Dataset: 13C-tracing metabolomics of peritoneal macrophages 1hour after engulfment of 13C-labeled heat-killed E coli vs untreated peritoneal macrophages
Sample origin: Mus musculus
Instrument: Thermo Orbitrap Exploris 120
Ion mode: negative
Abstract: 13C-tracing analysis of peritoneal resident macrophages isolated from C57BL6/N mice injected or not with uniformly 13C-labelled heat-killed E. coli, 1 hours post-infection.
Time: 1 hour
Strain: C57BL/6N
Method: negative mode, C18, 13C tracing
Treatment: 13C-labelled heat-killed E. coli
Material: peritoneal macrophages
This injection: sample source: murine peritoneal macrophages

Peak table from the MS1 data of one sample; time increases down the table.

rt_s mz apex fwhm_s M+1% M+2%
14 96.970 1.6e5 1 - -
14 78.919 6.8e5 7 - -
14 103.040 4.2e5 6 - -
14 120.032 2.0e5 2 - -
14 98.025 1.6e5 1 8 -
15 127.001 3.4e5 1 - -
15 112.986 1.4e5 19 - -
15 126.965 7.1e5 2 - -
15 157.123 1.8e5 2 - -
15 115.040 1.1e5 7 - -
15 98.025 1.7e5 3 - -
17 201.026 2.2e5 5 - -
17 96.970 1.7e5 1 - -
17 83.025 4.7e5 4 - -
17 103.040 3.9e5 2 - -
17 134.895 2.7e5 15 - -
17 126.965 7.4e5 2 - -
18 98.025 1.7e5 1 - -
18 87.009 1.0e5 12 - -
18 157.123 1.8e5 4 - -
18 96.970 1.7e5 3 - -
18 129.056 1.6e5 5 - -
19 126.965 7.1e5 3 - -
20 217.003 9.4e5 3 - -
20 101.024 2.2e5 4 - -
21 103.040 4.0e5 5 - -
21 96.970 1.6e5 7 - -
22 134.895 2.5e5 5 - -
22 83.025 4.9e5 3 - -
22 75.009 2.0e5 5 - -
22 126.965 7.3e5 6 - -
22 127.001 3.4e5 15 - -
23 101.024 2.1e5 2 - -
23 83.025 4.7e5 4 - -
23 115.040 1.2e5 9 - -
24 103.040 4.3e5 2 - -
25 86.025 1.2e5 31 - -
25 115.051 9.5e4 21 - -
25 103.040 4.2e5 3 - -
27 87.009 9.6e4 2 - -
27 80.917 6.4e5 2 - -
27 83.025 4.5e5 2 - -
28 101.024 2.1e5 4 - -
28 134.895 2.5e5 3 - -
28 126.965 6.8e5 2 - -
30 217.003 8.7e5 3 - -
30 194.906 4.1e5 6 - -
30 117.929 2.3e5 16 - -
30 365.988 1.2e5 1 - -
30 342.998 3.1e5 4 - -
30 120.032 2.6e5 15 - -
30 216.854 2.5e5 2 - -
30 754.394 9.7e4 2 111 -
31 126.965 8.3e5 2 - -
31 96.970 3.1e5 4 - -
31 302.534 3.0e5 2 24 -
31 351.012 2.9e5 2 11 -
31 368.985 2.7e5 2 - -
31 408.077 2.4e5 2 - -
31 201.026 2.2e5 13 - -
31 613.140 1.6e5 2 24 -
31 755.397 1.6e5 3 - -
31 335.048 1.5e5 2 19 -
31 444.971 1.3e5 2 - -
31 678.038 9.6e4 2 34 -
31 354.061 7.8e5 3 12 8
31 606.075 5.2e5 3 20 7
31 565.048 4.4e5 3 19 6
31 356.992 3.8e5 4 12 -
31 172.998 3.8e5 3 10 -
31 383.107 3.5e5 3 - -
31 369.983 2.6e5 2 11 -
31 629.135 2.2e5 2 19 -
31 173.996 1.4e5 2 - -
31 426.998 1.2e5 1 - -
31 203.535 1.0e5 2 - -
31 333.023 9.7e4 2 - -
31 445.969 9.6e4 2 - -
31 405.066 9.5e4 2 - -
31 273.966 2.3e5 2 - -
31 391.009 1.9e5 2 - -
32 78.919 7.7e5 18 - -
32 83.025 4.8e5 4 - -
32 289.996 3.9e5 3 - -
32 381.698 2.4e5 3 - -
32 315.042 2.1e5 2 - -
32 78.959 2.1e5 1 - -
32 210.029 1.9e5 4 - -
32 68.014 1.7e5 12 - -
32 434.228 1.7e5 3 - -
32 166.994 1.3e5 30 - -
32 344.674 1.2e5 2 - -
32 268.916 7.1e5 2 - -
32 284.911 3.3e5 2 - -
32 353.995 2.6e5 4 - -
32 690.356 1.1e5 2 - -
32 611.173 1.1e5 1 - -
32 381.196 9.6e4 2 - -
32 558.065 7.8e5 2 20 -
32 358.948 2.0e5 2 - -
